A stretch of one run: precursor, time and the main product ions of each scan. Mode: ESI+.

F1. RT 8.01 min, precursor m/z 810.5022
#ProductMz;Relative
810.496;100
311.295;43
133.086;14
312.299;14
807.977;7
89.061;7
807.521;6
177.114;5
525.291;5
807.476;5
808.471;4

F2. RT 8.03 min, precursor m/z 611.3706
#ProductMz;Relative
611.371;100
311.294;20
283.263;17
609.345;9
284.271;4
347.171;4
133.079;3

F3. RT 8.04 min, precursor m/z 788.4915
#ProductMz;Relative
788.485;100
311.295;53
133.085;13
785.973;12
312.299;9
785.475;9
785.158;4
786.483;4
722.458;3
89.059;3
785.428;3

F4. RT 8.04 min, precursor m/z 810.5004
#ProductMz;Relative
810.494;100
311.296;40
312.302;11
133.085;8
807.479;7
807.992;6
177.112;6
89.061;4
808.471;4
309.281;3
311.245;3
331.176;3

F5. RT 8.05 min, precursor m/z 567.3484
#ProductMz;Relative
567.346;100
283.264;25
311.297;6
284.270;4
133.089;3
155.073;2
99.044;2
283.217;1
137.063;1

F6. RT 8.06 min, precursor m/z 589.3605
#ProductMz;Relative
589.361;100
283.267;26
311.296;9
284.267;9
586.352;3
81.070;3
586.858;3
587.354;2

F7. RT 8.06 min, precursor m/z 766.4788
#ProductMz;Relative
766.473;100
311.297;46
763.467;13
312.305;13
133.084;8
763.978;7
331.177;5
89.061;5
419.235;3
199.107;3
763.930;3
375.203;3
111.045;3
762.971;2

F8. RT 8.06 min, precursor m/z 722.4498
#ProductMz;Relative
722.448;100
311.297;38
578.523;22
312.299;13
719.442;10
133.087;9
579.530;9
177.111;8
309.283;6
577.522;6
720.446;5
89.059;5
719.497;4
123.119;4
437.236;3

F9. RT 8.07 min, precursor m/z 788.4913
#ProductMz;Relative
788.486;100
311.298;60
312.302;13
133.087;13
785.984;8
89.061;8
785.485;7
177.114;5
786.482;4
786.987;3
437.236;3
766.981;3
701.433;3

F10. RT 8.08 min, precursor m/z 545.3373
#ProductMz;Relative
545.337;100
283.267;27
284.270;7
542.323;2
543.160;2

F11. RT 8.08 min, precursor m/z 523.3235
#ProductMz;Relative
523.322;100
283.267;39
284.268;14
520.317;4
520.271;4
89.057;2
285.276;2

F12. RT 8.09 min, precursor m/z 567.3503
#ProductMz;Relative
567.349;100
283.267;41
284.270;13
311.297;6
312.304;4
89.062;4

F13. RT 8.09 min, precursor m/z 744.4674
#ProductMz;Relative
744.463;100
311.297;53
312.300;12
741.457;10
133.088;8
89.060;7
604.549;6
741.953;6
177.115;5
742.944;3
741.108;3
309.285;3
603.541;3
199.137;3
742.461;3
199.099;2

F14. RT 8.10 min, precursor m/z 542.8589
#ProductMz;Relative
283.266;100
311.301;14
284.269;12

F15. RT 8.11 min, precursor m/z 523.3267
#ProductMz;Relative
523.326;100
283.268;35
284.272;6
133.086;3

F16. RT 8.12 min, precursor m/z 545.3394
#ProductMz;Relative
545.340;100
283.268;59
543.168;11
284.277;9

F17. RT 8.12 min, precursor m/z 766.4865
#ProductMz;Relative
766.481;100
311.300;71
312.302;15
763.476;12
133.088;9
763.978;5
89.060;4
177.118;3
331.181;3
764.465;3

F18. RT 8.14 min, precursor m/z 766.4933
#ProductMz;Relative
766.483;100
311.301;71
312.302;13
133.087;11
763.972;9
177.116;5
763.477;5
89.061;5

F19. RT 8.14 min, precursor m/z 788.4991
#ProductMz;Relative
788.494;100
311.301;61
312.303;15
785.989;11
133.088;9
785.488;9
177.114;5
785.160;4
89.063;3
786.493;3
331.186;3
700.445;3
722.453;3

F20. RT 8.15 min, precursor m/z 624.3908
#ProductMz;Relative
622.041;100
540.016;11
624.389;9

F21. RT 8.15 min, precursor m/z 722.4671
#ProductMz;Relative
311.301;100
312.302;20
578.533;16
133.089;16
719.446;15
719.947;11
720.446;8
89.062;6
155.074;5
313.305;4
577.546;4

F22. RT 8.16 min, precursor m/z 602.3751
#ProductMz;Relative
602.374;100
309.285;21
310.286;6
311.297;4
599.358;2
599.411;2
599.878;2
525.297;1

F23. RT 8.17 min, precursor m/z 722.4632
#ProductMz;Relative
722.455;100
311.300;69
312.303;13
133.088;12
578.532;10
719.445;8
719.945;6
720.450;4
155.073;4
313.306;3
579.539;3
267.275;3
309.288;3
577.535;3

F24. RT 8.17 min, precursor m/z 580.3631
#ProductMz;Relative
580.360;100
309.284;25
310.285;6
577.351;4
133.088;2
311.298;2
89.061;2
577.696;2
577.848;1

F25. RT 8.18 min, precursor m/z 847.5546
#ProductMz;Relative
847.553;100
311.301;4
283.266;4
284.272;3
788.494;1
766.475;1
177.114;1
810.504;1
845.521;1
811.008;1
788.993;1
309.279;1
766.979;1
789.483;1
312.304;1
722.439;1
133.088;1
789.981;1

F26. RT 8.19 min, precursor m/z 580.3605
#ProductMz;Relative
580.359;100
309.285;26
310.290;5
577.347;2
311.295;2
133.087;1
349.195;1
247.248;1
142.121;1

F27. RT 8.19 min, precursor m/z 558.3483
#ProductMz;Relative
558.345;100
309.283;29
310.289;6
311.294;2
133.087;2
555.404;1
555.842;1
555.341;1

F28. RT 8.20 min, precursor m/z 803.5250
#ProductMz;Relative
803.526;100
311.301;6
744.976;2
744.467;2
766.991;1
283.270;1
312.301;1
722.452;1
177.112;1
800.509;1
767.492;1
310.284;1
133.090;1
745.469;1
89.062;1
309.286;1
284.278;1
678.426;1
722.949;1

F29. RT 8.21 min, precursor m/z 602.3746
#ProductMz;Relative
602.373;100
309.283;41
311.298;5
310.289;5
599.376;4
89.061;3
536.332;3

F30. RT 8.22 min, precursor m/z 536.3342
#ProductMz;Relative
536.334;100
309.284;39
310.286;9
133.091;3
95.088;2
533.329;2
534.308;2
309.207;2
533.827;2

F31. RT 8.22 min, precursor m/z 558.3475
#ProductMz;Relative
558.346;100
309.284;33
310.286;10
133.092;2
311.286;2

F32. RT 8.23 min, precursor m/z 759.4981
#ProductMz;Relative
759.499;100
311.300;9
283.268;5
700.437;4
199.137;4
309.282;4
133.087;3
678.931;3
700.939;2
312.301;2

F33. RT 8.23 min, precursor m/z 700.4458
#ProductMz;Relative
700.439;100
311.300;55
312.303;17
133.089;15
697.431;11
309.284;8
199.136;6
313.308;6
697.941;5
177.113;5
89.061;4
698.454;4
331.184;3
675.433;3
375.199;3
310.289;2
199.106;2

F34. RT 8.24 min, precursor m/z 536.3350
#ProductMz;Relative
536.334;100
309.285;52
310.287;10
497.288;6
133.089;5

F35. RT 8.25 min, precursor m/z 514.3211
#ProductMz;Relative
514.320;100
309.284;61
310.285;13

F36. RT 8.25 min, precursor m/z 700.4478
#ProductMz;Relative
700.440;100
311.301;67
133.088;16
312.303;14
659.292;13
199.135;11
697.431;9
283.266;8
309.286;7
89.061;7
698.433;6
660.295;5
698.935;5
697.931;5
184.078;4
95.088;3

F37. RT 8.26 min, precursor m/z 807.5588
#ProductMz;Relative
807.557;100
805.529;3
284.273;3
804.526;2
283.265;2
311.299;1
803.533;1
89.060;1
309.285;1
285.277;1
177.112;1

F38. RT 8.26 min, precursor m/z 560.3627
#ProductMz;Relative
560.363;100
558.344;40
309.284;31
558.846;21
310.291;4
311.292;4
283.268;3
135.119;3

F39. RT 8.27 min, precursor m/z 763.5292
#ProductMz;Relative
763.530;100
761.518;3
311.302;3
760.497;2
283.268;2
284.274;2
285.275;1
309.288;1
760.822;1
760.128;1
89.061;1
745.788;1
759.497;1
133.088;1

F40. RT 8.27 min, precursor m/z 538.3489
#ProductMz;Relative
538.350;100
536.333;28
309.284;26
536.837;15
310.284;7
497.287;4
535.330;4
311.291;3
177.114;3

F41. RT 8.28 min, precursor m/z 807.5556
#ProductMz;Relative
807.556;100
804.535;5
805.539;3
309.283;3
283.268;3
311.303;2
284.271;2
803.520;2
133.087;1

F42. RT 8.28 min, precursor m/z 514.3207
#ProductMz;Relative
309.283;100
514.316;54
310.286;29

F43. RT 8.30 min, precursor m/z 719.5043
#ProductMz;Relative
719.503;100
577.528;12
578.531;6
716.434;4
717.488;3
311.297;3
716.107;3
716.775;2
309.285;2
579.536;2
717.111;1
199.137;1
265.260;1
283.270;1
285.273;1
239.243;1
284.269;1
133.088;1
310.287;1
313.275;1
184.075;1
312.298;1

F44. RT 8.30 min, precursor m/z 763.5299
#ProductMz;Relative
763.530;100
761.510;4
760.478;3
309.288;3
283.264;2
284.272;2
311.300;2
760.803;2
760.135;1
133.090;1
285.274;1

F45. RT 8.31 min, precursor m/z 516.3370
#ProductMz;Relative
516.336;100
309.284;29
514.320;23
514.819;14
310.293;8
363.172;5
133.087;4

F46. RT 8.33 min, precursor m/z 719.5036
#ProductMz;Relative
719.502;100
577.527;32
717.490;11
578.531;9
716.470;6
716.109;4
579.537;4
716.773;3
309.284;3
717.427;2
282.281;2
265.254;2
311.304;2
285.276;2
577.449;2
717.092;1
283.268;1
184.075;1
578.466;1
716.958;1

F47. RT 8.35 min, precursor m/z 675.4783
#ProductMz;Relative
675.477;100
673.457;14
672.407;8
311.299;6
672.083;4
673.081;4
672.739;4
309.279;4
284.269;2
672.936;2
199.135;2
133.091;2
673.754;2

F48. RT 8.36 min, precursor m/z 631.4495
#ProductMz;Relative
631.449;100
629.431;11
199.138;4
309.279;4
628.377;3
311.298;2
628.051;2
200.142;1
310.286;1
133.088;1
284.271;1
265.250;1

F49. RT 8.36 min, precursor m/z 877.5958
#ProductMz;Relative
877.600;100
309.284;22
199.137;16
873.561;8
874.572;7
310.289;6
875.574;5
874.043;3
265.254;3
133.090;3
875.038;3
177.114;2

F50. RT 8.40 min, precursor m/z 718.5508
#ProductMz;Relative
577.528;100
578.531;51
309.285;9
265.257;9
579.538;9
715.472;8
308.305;7
239.241;7
716.471;5
83.086;5
313.273;5

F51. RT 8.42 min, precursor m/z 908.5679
#ProductMz;Relative
908.562;100
309.284;30
199.136;18
906.583;7
905.586;7
133.086;7
906.076;5
310.285;5
311.301;4
886.542;3
614.446;3
177.115;3

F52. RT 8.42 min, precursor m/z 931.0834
#ProductMz;Relative
931.081;100
309.284;31
199.135;18
310.286;9
133.087;7
297.287;6
311.299;5
283.268;5
927.568;5
851.514;4
393.216;4
928.603;4
89.064;4
928.067;4
909.570;4

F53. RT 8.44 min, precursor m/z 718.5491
#ProductMz;Relative
577.529;100
578.532;45
309.284;14
282.286;7
579.536;7
184.075;6
239.237;6
313.280;6
308.304;4
715.479;4

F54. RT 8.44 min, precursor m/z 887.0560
#ProductMz;Relative
887.050;100
309.286;33
199.136;20
884.058;10
297.282;8
310.290;7
884.553;6
200.140;5
287.145;5
177.110;4
137.065;4
305.163;4
283.264;4

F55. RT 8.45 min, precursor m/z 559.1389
#ProductMz;Relative
559.141;100
357.073;20
301.064;16
223.066;13
225.052;9
356.077;9
299.065;9
287.018;9
227.044;8
355.076;8
300.062;7
286.016;5
224.071;5

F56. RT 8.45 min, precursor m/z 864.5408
#ProductMz;Relative
864.532;100
309.287;29
861.557;22
199.135;21
862.581;13
310.290;10
862.037;5
311.292;4
133.088;4

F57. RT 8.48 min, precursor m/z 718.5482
#ProductMz;Relative
577.528;100
578.529;37
579.539;10
309.285;7
265.254;6
339.293;6
714.944;6
85.108;5
580.537;5
715.935;4
282.285;4
109.104;4

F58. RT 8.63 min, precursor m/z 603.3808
#ProductMz;Relative
603.379;100
311.299;20
312.307;5
601.430;5
601.372;3

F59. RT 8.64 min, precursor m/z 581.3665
#ProductMz;Relative
581.367;100
311.299;31
312.303;4
579.354;4
87.044;2

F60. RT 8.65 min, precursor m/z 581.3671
#ProductMz;Relative
581.366;100
311.300;21
579.365;4
312.299;3

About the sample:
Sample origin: Leptospira
Instrument: maXis
Method: C18 LC-MS/MS positive mode, maXis
Medium: medium with vitamin B12
Strain: Paris
Study: Leptospira-media-test
MassIVE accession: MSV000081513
